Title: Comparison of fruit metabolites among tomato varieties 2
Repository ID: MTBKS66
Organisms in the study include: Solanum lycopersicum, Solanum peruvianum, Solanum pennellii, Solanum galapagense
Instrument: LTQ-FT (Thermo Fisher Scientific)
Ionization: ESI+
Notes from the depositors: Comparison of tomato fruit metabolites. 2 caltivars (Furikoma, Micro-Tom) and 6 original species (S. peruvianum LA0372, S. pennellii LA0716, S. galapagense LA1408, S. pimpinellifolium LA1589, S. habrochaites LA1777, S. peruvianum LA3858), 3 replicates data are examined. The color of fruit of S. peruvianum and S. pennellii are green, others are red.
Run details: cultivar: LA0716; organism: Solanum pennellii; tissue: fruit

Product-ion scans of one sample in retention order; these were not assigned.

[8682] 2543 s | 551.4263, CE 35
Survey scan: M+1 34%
peakList = [(197.197,12),(209.104,18),(211.197,16),(223.186,12),(237.232,12),(265.256,15),(289.229,12),(324.251,36),(345.289,19),(347.363,11),(349.394,15),(359.354,16),(397.199,21),(399.406,18),(411.252,18),(413.350,12),(429.262,36),(453.379,20),(457.458,14),(494.745,14),(495.499,34),(533.424,100)]

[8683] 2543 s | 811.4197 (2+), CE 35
peakList = [(666.147,13),(666.888,4),(680.242,56),(680.957,18),(722.783,12),(723.448,6),(728.129,9),(736.740,100),(737.418,41),(788.548,30),(793.263,4),(794.005,9),(994.421,3),(995.401,4),(1065.435,7),(1066.521,7),(1164.505,7),(1165.501,20),(1166.593,4),(1221.560,5),(1222.503,10),(1223.618,4)]

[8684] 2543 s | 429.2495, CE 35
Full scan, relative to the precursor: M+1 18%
peakList = [(165.115,13),(175.198,27),(175.936,17),(211.235,11),(247.209,12),(289.351,30),(292.245,12),(317.300,14),(319.258,17),(321.330,10),(331.255,13),(339.244,16),(341.084,58),(347.679,19),(355.234,11),(373.274,12),(383.297,100),(397.131,12),(401.373,16),(411.148,49),(414.278,16),(420.079,33)]

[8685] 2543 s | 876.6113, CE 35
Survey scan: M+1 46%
peakList = [(448.232,31),(477.193,30),(533.393,31),(534.694,25),(538.591,48),(547.425,38),(555.287,29),(576.630,36),(583.156,24),(593.972,28),(613.498,26),(628.940,54),(636.931,39),(655.445,39),(670.242,37),(681.287,40),(715.568,31),(811.302,96),(826.479,56),(840.308,34),(858.427,100),(859.323,25)]

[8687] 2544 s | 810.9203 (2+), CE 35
peakList = [(308.260,4),(666.057,24),(667.015,3),(679.832,43),(680.458,45),(722.600,26),(727.701,8),(736.302,100),(736.956,76),(788.121,35),(788.929,6),(793.215,11),(794.018,4),(801.532,4),(994.372,5),(995.410,4),(1065.470,12),(1066.544,7),(1164.512,26),(1165.527,15),(1221.541,11),(1222.698,8)]

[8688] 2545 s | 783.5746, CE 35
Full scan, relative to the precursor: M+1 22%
peakList = [(323.066,27),(351.175,12),(361.379,6),(423.071,6),(443.423,23),(453.272,21),(455.223,7),(502.214,93),(503.338,100),(520.221,63),(521.124,19),(525.268,19),(584.249,15),(598.736,13),(614.900,21),(633.511,39),(661.264,12),(679.092,9),(724.995,11),(745.750,6),(756.908,11),(765.359,24)]

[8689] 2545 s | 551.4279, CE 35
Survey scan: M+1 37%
peakList = [(187.124,15),(197.207,14),(209.161,18),(211.084,18),(223.274,16),(236.935,14),(265.255,17),(267.288,15),(283.281,16),(324.382,41),(333.334,21),(345.327,18),(349.227,20),(359.312,20),(397.249,13),(399.424,13),(411.416,24),(429.397,29),(467.382,14),(494.983,33),(532.817,22),(533.456,100)]

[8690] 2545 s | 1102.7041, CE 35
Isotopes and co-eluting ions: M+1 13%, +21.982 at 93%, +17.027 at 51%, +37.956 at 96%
peakList = [(340.256,5),(485.255,23),(486.259,23),(487.310,6),(536.279,4),(598.528,7),(607.318,7),(608.440,7),(647.192,20),(648.319,31),(665.270,68),(666.356,100),(875.343,4),(892.436,16),(893.601,7),(971.179,16),(988.665,5),(989.541,5),(1043.679,4),(1044.428,31),(1074.521,7),(1084.495,45)]

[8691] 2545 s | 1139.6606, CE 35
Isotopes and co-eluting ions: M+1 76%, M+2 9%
peakList = [(1010.544,4),(1053.617,3),(1081.551,100),(1082.630,3),(1111.586,3),(1121.578,39)]

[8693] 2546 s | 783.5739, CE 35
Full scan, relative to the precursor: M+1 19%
peakList = [(318.860,6),(321.154,15),(336.985,15),(385.354,13),(502.341,52),(503.514,100),(520.625,37),(521.538,59),(541.331,20),(585.588,43),(600.438,28),(613.118,21),(639.433,28),(692.427,16),(756.062,36),(764.943,44)]

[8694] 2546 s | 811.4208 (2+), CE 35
peakList = [(666.273,13),(667.136,3),(680.214,48),(681.019,12),(722.712,12),(723.600,5),(728.134,5),(736.743,100),(737.462,33),(788.574,19),(793.731,9),(794.473,3),(802.109,4),(995.479,3),(1065.463,4),(1066.543,6),(1164.603,9),(1165.561,18),(1166.532,6),(1221.775,4),(1222.611,7),(1223.700,3)]

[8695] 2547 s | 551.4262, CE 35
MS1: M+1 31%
peakList = [(183.231,15),(197.188,15),(211.219,14),(221.174,12),(223.125,16),(265.149,16),(324.208,52),(331.270,11),(333.273,10),(345.315,18),(359.371,15),(397.302,14),(399.312,11),(411.359,27),(415.128,11),(429.286,37),(439.279,11),(451.445,15),(453.266,14),(477.460,12),(495.320,40),(533.413,100)]

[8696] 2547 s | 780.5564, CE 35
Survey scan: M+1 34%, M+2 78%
peakList = [(220.994,17),(384.450,29),(409.214,26),(500.408,67),(502.355,26),(518.361,22),(535.257,19),(539.532,21),(548.215,100),(583.550,34),(590.373,82),(597.654,24),(622.558,56),(630.450,91),(639.670,23),(640.852,21),(657.669,38),(697.222,79),(712.052,66),(717.366,41),(730.469,49),(762.204,83)]

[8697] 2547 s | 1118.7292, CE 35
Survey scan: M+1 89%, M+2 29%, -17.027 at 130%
peakList = [(377.040,10),(666.404,68),(667.468,48),(752.349,96),(781.510,43),(825.631,56),(838.589,13),(842.437,22),(846.671,21),(858.648,27),(862.199,100),(958.475,34),(1006.615,88),(1060.561,22),(1090.248,25),(1100.802,70)]

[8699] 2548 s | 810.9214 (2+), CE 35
peakList = [(665.862,12),(666.555,12),(680.021,84),(680.917,10),(722.649,23),(723.464,4),(727.749,6),(736.288,100),(736.956,91),(787.805,17),(788.550,23),(792.747,8),(793.555,11),(801.604,6),(994.471,5),(1065.405,12),(1066.472,7),(1164.513,28),(1165.447,16),(1166.604,5),(1221.580,15),(1222.576,7)]

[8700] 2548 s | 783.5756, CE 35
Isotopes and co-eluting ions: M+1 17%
peakList = [(293.257,12),(313.117,15),(399.098,29),(439.255,19),(444.467,14),(446.909,32),(453.396,12),(455.516,47),(489.557,53),(502.393,100),(503.442,83),(520.408,93),(521.443,61),(523.446,15),(559.015,73),(574.001,16),(598.657,38),(603.125,31),(609.683,37),(624.332,18),(671.894,18),(765.522,23)]

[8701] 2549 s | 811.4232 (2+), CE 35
peakList = [(666.177,11),(666.879,3),(680.364,67),(681.421,4),(722.788,15),(723.478,7),(727.730,4),(728.408,3),(736.779,100),(737.582,36),(788.527,22),(793.262,5),(794.072,11),(802.460,3),(995.388,4),(1065.538,5),(1066.503,7),(1164.446,8),(1165.523,23),(1166.644,6),(1222.495,10),(1223.614,4)]

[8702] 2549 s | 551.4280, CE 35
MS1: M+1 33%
peakList = [(183.226,16),(197.205,10),(201.231,11),(209.184,14),(221.279,10),(239.199,10),(265.182,11),(277.227,10),(324.307,38),(331.282,14),(333.284,12),(345.362,17),(347.361,11),(357.316,12),(359.351,18),(411.299,19),(429.438,29),(437.958,12),(467.395,13),(494.776,13),(495.460,22),(533.397,100)]

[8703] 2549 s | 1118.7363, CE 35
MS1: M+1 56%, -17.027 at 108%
peakList = [(580.076,16),(756.985,38),(858.267,32),(877.107,11),(1012.771,29),(1032.731,18),(1036.523,39),(1087.079,100),(1091.863,9),(1100.863,84)]

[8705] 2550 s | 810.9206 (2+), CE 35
peakList = [(308.257,5),(421.274,5),(666.038,27),(680.025,88),(680.944,12),(722.536,22),(728.060,6),(736.357,100),(736.959,100),(788.008,30),(789.003,5),(793.174,17),(793.928,6),(801.637,6),(994.392,6),(1065.491,13),(1066.519,6),(1164.421,30),(1165.553,19),(1166.542,4),(1221.491,11),(1222.462,8)]

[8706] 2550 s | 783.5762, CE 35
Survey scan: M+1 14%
peakList = [(299.877,37),(450.444,24),(478.182,30),(502.322,100),(503.354,97),(520.268,79),(521.342,97),(522.978,23),(554.034,81),(558.375,69),(559.010,87),(571.104,37),(620.242,67),(621.593,21),(649.771,24),(682.936,20),(702.354,63),(708.950,84),(723.866,23),(737.104,21),(751.240,21),(764.549,38)]

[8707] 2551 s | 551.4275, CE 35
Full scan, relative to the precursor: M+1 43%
peakList = [(169.162,12),(175.177,16),(185.192,14),(193.118,14),(197.204,14),(209.261,16),(211.263,16),(237.265,13),(275.309,13),(283.318,19),(324.273,58),(343.238,14),(345.340,27),(375.326,14),(411.258,32),(429.463,39),(443.305,13),(453.454,15),(477.460,13),(493.507,16),(495.185,38),(533.371,100)]

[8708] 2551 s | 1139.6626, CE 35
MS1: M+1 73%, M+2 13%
peakList = [(1010.546,4),(1053.581,3),(1081.574,100),(1082.656,4),(1111.646,3),(1121.535,39)]

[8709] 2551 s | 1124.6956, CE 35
peakList = [(994.618,5),(995.637,7),(1037.688,2),(1038.633,4),(1065.615,62),(1066.570,100),(1067.590,3),(1095.568,2),(1096.638,4),(1105.638,15),(1106.625,26)]

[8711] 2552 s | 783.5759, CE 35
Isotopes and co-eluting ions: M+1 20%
peakList = [(317.129,64),(331.193,24),(435.274,54),(443.499,23),(446.193,36),(449.860,71),(502.368,83),(503.335,53),(520.293,83),(522.368,36),(598.649,28),(609.640,31),(630.725,44),(632.273,52),(641.913,56),(654.387,27),(658.331,23),(685.231,29),(704.507,20),(715.512,27),(762.023,23),(765.739,100)]

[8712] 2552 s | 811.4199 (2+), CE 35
peakList = [(665.745,4),(666.461,11),(679.911,14),(680.513,46),(681.371,3),(722.784,12),(723.467,6),(728.092,6),(736.750,100),(737.451,32),(788.312,16),(789.102,9),(793.613,12),(802.163,4),(995.426,4),(1065.484,4),(1066.498,8),(1164.669,8),(1165.568,19),(1166.524,5),(1221.541,3),(1222.494,8)]

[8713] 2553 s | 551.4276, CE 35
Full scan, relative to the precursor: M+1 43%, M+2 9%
peakList = [(169.156,13),(175.130,17),(197.090,15),(211.168,17),(221.149,14),(223.087,13),(265.306,14),(324.266,38),(345.255,18),(347.322,12),(359.305,14),(385.387,18),(397.230,13),(411.279,31),(429.308,43),(438.298,15),(451.396,17),(453.289,14),(467.362,12),(495.349,31),(533.388,100),(542.354,14)]

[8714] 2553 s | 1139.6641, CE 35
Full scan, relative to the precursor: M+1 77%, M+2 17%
peakList = [(1010.574,4),(1053.676,4),(1081.536,100),(1082.562,3),(1111.644,3),(1121.545,39)]

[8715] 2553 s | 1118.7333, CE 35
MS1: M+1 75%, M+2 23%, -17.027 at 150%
peakList = [(437.787,8),(566.203,14),(610.435,8),(795.307,6),(1018.587,6),(1049.704,12),(1103.160,100)]

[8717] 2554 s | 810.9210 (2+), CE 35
peakList = [(308.320,2),(665.912,8),(666.554,5),(680.108,50),(722.338,7),(723.065,7),(727.751,5),(736.559,100),(737.438,7),(788.108,17),(793.182,8),(794.153,3),(801.670,3),(994.434,4),(1065.475,7),(1066.462,3),(1164.522,15),(1165.500,8),(1221.517,6),(1222.581,4)]

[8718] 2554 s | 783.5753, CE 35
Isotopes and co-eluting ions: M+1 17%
peakList = [(301.072,21),(308.980,4),(446.190,11),(451.064,6),(477.039,4),(488.279,25),(502.334,45),(503.529,100),(509.894,7),(520.414,90),(521.380,49),(533.265,7),(558.761,31),(570.908,13),(603.788,5),(611.454,9),(621.087,8),(723.129,8),(733.503,7),(737.476,6),(742.925,7),(765.282,21)]

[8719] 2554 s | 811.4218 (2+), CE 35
peakList = [(308.350,3),(665.809,3),(666.541,14),(680.030,20),(680.738,44),(722.747,13),(723.555,5),(728.143,6),(729.070,2),(736.765,100),(737.467,31),(788.477,24),(793.768,11),(802.219,3),(995.536,3),(1065.721,4),(1066.482,7),(1164.563,10),(1165.514,19),(1166.486,6),(1221.416,3),(1222.490,10)]

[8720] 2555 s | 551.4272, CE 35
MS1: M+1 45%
peakList = [(165.158,14),(223.255,14),(225.234,14),(237.216,13),(239.283,14),(248.890,13),(253.273,13),(263.302,15),(265.277,26),(275.319,14),(283.174,20),(289.292,14),(324.311,38),(345.380,14),(397.327,17),(411.286,39),(413.435,16),(429.356,24),(438.289,24),(459.306,16),(495.188,59),(533.290,100)]

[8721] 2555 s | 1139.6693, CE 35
peakList = [(1010.449,4),(1053.511,3),(1081.544,100),(1082.552,5),(1111.653,3),(1121.585,39),(1122.597,2)]

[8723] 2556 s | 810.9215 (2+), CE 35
peakList = [(666.111,24),(671.545,5),(680.039,83),(680.911,12),(722.406,12),(723.078,12),(728.076,7),(736.307,100),(736.964,88),(788.120,34),(789.045,4),(792.701,8),(793.345,13),(794.110,6),(801.442,4),(994.392,7),(1065.388,13),(1066.535,6),(1164.548,33),(1165.516,17),(1221.587,15),(1222.601,8)]

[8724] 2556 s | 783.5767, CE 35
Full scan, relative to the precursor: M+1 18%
peakList = [(304.097,9),(359.269,6),(393.259,20),(444.276,26),(446.037,8),(458.500,37),(491.391,10),(503.611,31),(520.432,42),(521.508,18),(524.444,5),(554.017,56),(561.925,27),(571.409,5),(592.995,4),(598.422,15),(600.365,24),(653.236,12),(698.376,5),(708.910,23),(754.006,13),(765.481,100)]

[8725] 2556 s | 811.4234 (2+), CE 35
peakList = [(308.189,3),(666.615,15),(679.697,9),(680.404,59),(681.391,4),(722.942,16),(728.139,9),(736.758,100),(737.493,34),(788.153,4),(788.766,21),(793.237,4),(793.997,11),(802.258,3),(995.372,5),(1065.431,4),(1066.518,10),(1164.490,10),(1165.583,17),(1166.486,8),(1221.530,5),(1222.504,9)]

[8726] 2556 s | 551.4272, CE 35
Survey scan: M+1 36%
peakList = [(165.172,11),(197.075,16),(209.242,19),(211.188,16),(237.155,11),(239.062,12),(253.298,11),(261.257,12),(263.260,11),(324.285,50),(331.325,11),(343.361,16),(345.254,17),(359.250,10),(397.311,17),(399.418,14),(403.272,13),(411.380,28),(429.253,34),(494.913,23),(495.567,25),(533.373,100)]

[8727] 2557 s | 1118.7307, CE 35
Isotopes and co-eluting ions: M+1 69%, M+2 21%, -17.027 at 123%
peakList = [(546.639,25),(609.448,53),(627.200,100),(722.857,100),(956.656,43),(1032.821,50),(1091.879,17),(1100.197,88)]

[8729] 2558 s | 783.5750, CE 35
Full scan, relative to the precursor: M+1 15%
peakList = [(328.992,14),(375.120,15),(502.398,76),(503.441,100),(516.384,8),(520.631,55),(521.412,30),(537.236,9),(553.486,24),(559.305,38),(571.135,19),(611.725,11),(620.143,11),(679.624,11),(702.256,51),(707.696,12),(708.317,22),(719.509,44),(740.459,25),(746.863,14),(753.400,9),(766.981,14)]

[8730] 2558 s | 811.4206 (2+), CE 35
peakList = [(308.234,2),(665.736,4),(666.524,12),(671.536,3),(679.939,15),(680.562,48),(681.522,3),(723.002,14),(728.394,7),(736.820,100),(737.539,22),(788.729,25),(793.687,11),(794.449,4),(802.220,4),(995.566,3),(1065.427,4),(1066.501,6),(1164.611,8),(1165.565,16),(1166.548,4),(1222.597,5)]

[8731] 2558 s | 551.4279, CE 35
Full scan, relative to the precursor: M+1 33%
peakList = [(165.212,17),(175.195,26),(197.135,21),(209.265,16),(243.073,18),(265.276,30),(277.257,18),(324.251,60),(331.232,19),(345.260,31),(349.307,18),(357.351,16),(359.181,20),(363.255,16),(397.391,24),(411.425,30),(429.479,33),(451.302,18),(477.525,20),(494.901,22),(495.512,37),(533.360,100)]

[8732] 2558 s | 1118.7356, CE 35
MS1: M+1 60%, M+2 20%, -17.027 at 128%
peakList = [(408.172,79),(498.748,70),(609.406,21),(751.604,67),(794.432,53),(843.093,33),(863.249,45),(936.331,33),(1036.643,100),(1038.553,84)]

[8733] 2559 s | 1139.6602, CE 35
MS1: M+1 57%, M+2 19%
peakList = [(1010.528,4),(1053.534,3),(1081.504,100),(1082.680,2),(1111.672,3),(1121.556,37)]

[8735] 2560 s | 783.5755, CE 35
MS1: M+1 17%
peakList = [(317.152,10),(334.298,41),(429.293,13),(445.857,36),(470.274,38),(502.100,23),(502.719,18),(503.391,100),(520.414,82),(521.093,35),(536.203,21),(555.880,33),(577.319,7),(598.431,93),(599.396,25),(623.697,7),(642.793,49),(740.413,14),(747.290,18)]

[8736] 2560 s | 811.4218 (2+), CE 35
peakList = [(666.148,13),(667.059,6),(680.231,46),(680.994,15),(722.735,11),(723.410,4),(727.898,4),(736.763,100),(737.493,31),(788.525,27),(793.826,15),(802.122,5),(994.399,3),(995.481,3),(1065.364,4),(1066.391,8),(1164.481,7),(1165.535,17),(1166.551,6),(1221.485,3),(1222.559,7),(1223.613,3)]

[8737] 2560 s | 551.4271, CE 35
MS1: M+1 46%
peakList = [(165.199,26),(197.208,21),(209.077,20),(211.160,17),(277.111,19),(283.194,20),(319.374,20),(324.316,64),(337.249,20),(343.419,19),(345.276,21),(349.301,20),(359.439,21),(389.443,19),(397.484,16),(399.256,27),(404.941,21),(411.435,22),(429.460,33),(467.234,17),(495.224,65),(533.316,100)]

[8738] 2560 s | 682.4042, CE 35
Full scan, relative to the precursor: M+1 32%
peakList = [(227.055,2),(313.213,100),(369.197,3),(465.314,2),(466.081,3),(484.509,78),(485.202,65),(499.328,2),(520.168,9),(597.138,3),(608.202,4),(630.558,3),(646.805,3),(657.045,3)]

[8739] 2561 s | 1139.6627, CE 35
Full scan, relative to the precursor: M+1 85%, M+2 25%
peakList = [(1010.586,4),(1053.529,3),(1081.536,100),(1082.563,4),(1111.564,2),(1121.556,36)]

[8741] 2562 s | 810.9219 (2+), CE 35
peakList = [(308.318,5),(439.198,5),(666.107,23),(671.786,3),(680.022,90),(680.942,11),(722.353,12),(722.990,11),(727.317,4),(727.931,9),(736.279,100),(737.038,95),(788.121,35),(793.161,16),(994.517,7),(995.465,5),(1065.422,11),(1066.402,6),(1164.512,32),(1165.536,19),(1221.544,13),(1222.501,9)]

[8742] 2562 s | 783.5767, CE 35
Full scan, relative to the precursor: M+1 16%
peakList = [(315.136,30),(414.226,25),(471.994,66),(502.195,29),(520.390,61),(521.412,73),(561.695,44),(575.509,100),(578.706,14),(598.325,56),(600.436,47),(608.480,20),(611.509,14),(634.671,20),(635.824,78),(642.570,44),(663.133,13),(701.671,53),(733.326,45),(754.670,15),(756.139,22),(765.377,20)]

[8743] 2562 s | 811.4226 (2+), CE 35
peakList = [(666.533,9),(679.827,7),(680.464,47),(681.439,3),(722.968,20),(728.086,6),(736.782,100),(737.458,32),(788.418,16),(789.147,7),(793.288,4),(794.027,7),(802.203,3),(994.542,3),(995.498,3),(1065.382,5),(1066.459,7),(1164.658,10),(1165.571,15),(1166.614,5),(1221.439,4),(1222.559,8)]

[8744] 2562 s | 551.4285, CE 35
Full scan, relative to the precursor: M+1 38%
peakList = [(165.144,22),(175.209,18),(201.206,15),(211.158,19),(223.162,20),(291.348,15),(309.356,16),(324.320,46),(337.295,16),(345.286,27),(357.232,18),(383.270,15),(389.708,21),(397.357,27),(405.085,17),(411.343,32),(429.289,47),(453.234,16),(467.421,18),(494.695,17),(495.437,30),(533.435,100)]

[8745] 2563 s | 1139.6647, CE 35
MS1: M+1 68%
peakList = [(1010.442,4),(1053.499,2),(1081.529,100),(1082.699,4),(1111.589,3),(1121.610,38)]

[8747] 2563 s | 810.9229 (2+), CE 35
peakList = [(308.177,3),(665.796,8),(666.566,6),(671.413,3),(680.047,49),(680.924,4),(722.572,16),(727.932,4),(736.568,100),(737.455,7),(780.423,2),(788.096,18),(788.955,3),(793.118,7),(794.180,3),(994.321,4),(1065.390,9),(1066.471,4),(1164.540,19),(1165.559,9),(1221.440,7),(1222.396,5)]

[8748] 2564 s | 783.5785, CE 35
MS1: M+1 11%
peakList = [(304.279,7),(443.331,13),(502.373,100),(503.478,20),(520.190,33),(521.351,42),(537.575,11),(558.815,33),(562.722,16),(590.958,15),(593.377,17),(598.335,9),(600.462,13),(621.528,12),(633.278,8),(650.396,13),(667.825,15),(702.352,41),(710.719,25),(713.171,7),(715.616,16),(727.281,19)]

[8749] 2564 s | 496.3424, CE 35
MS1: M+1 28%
peakList = [(184.109,42),(478.358,100)]

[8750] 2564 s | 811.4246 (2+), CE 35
peakList = [(665.818,3),(666.477,14),(680.227,50),(680.997,16),(722.810,13),(723.557,4),(728.051,7),(736.751,100),(737.471,34),(788.541,22),(793.708,12),(802.179,6),(994.395,2),(995.523,5),(1065.365,4),(1066.515,7),(1164.485,8),(1165.552,18),(1166.571,7),(1221.732,3),(1222.576,10),(1223.575,3)]

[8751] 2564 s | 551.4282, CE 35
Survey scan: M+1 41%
peakList = [(171.166,14),(175.149,21),(183.140,13),(209.153,23),(210.164,14),(235.188,14),(277.239,14),(283.232,15),(291.228,15),(324.399,39),(345.337,21),(359.365,27),(361.338,22),(399.003,15),(411.362,19),(413.274,14),(429.432,31),(439.214,20),(451.362,14),(471.401,15),(495.245,70),(533.351,100)]

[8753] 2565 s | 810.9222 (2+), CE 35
peakList = [(308.142,5),(456.216,3),(665.861,18),(666.461,12),(679.824,51),(680.439,41),(722.618,20),(727.830,7),(736.332,100),(736.983,91),(787.914,22),(788.573,14),(793.203,10),(794.000,6),(994.336,7),(1065.445,14),(1066.474,6),(1164.464,31),(1165.510,19),(1166.578,4),(1221.466,13),(1222.519,7)]

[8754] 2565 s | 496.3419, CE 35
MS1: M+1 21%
peakList = [(184.119,41),(478.368,100)]

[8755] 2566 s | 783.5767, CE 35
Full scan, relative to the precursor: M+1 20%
peakList = [(350.846,13),(429.411,13),(446.154,16),(447.138,10),(476.685,12),(486.010,8),(502.396,100),(503.432,91),(516.399,19),(520.274,58),(521.563,12),(523.594,14),(600.725,8),(611.839,19),(621.155,7),(639.005,15),(672.354,12),(697.050,8),(729.458,10),(732.569,25),(733.226,11),(765.454,19)]

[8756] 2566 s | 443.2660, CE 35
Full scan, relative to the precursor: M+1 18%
peakList = [(127.055,25),(183.045,44),(186.219,10),(189.066,9),(197.053,60),(211.127,6),(215.127,7),(253.073,20),(271.292,53),(280.951,8),(299.137,100),(330.266,13),(331.324,7),(341.227,65),(352.312,12),(355.304,71),(361.151,26),(366.068,7),(369.362,27),(377.781,15),(382.040,19),(392.225,7)]
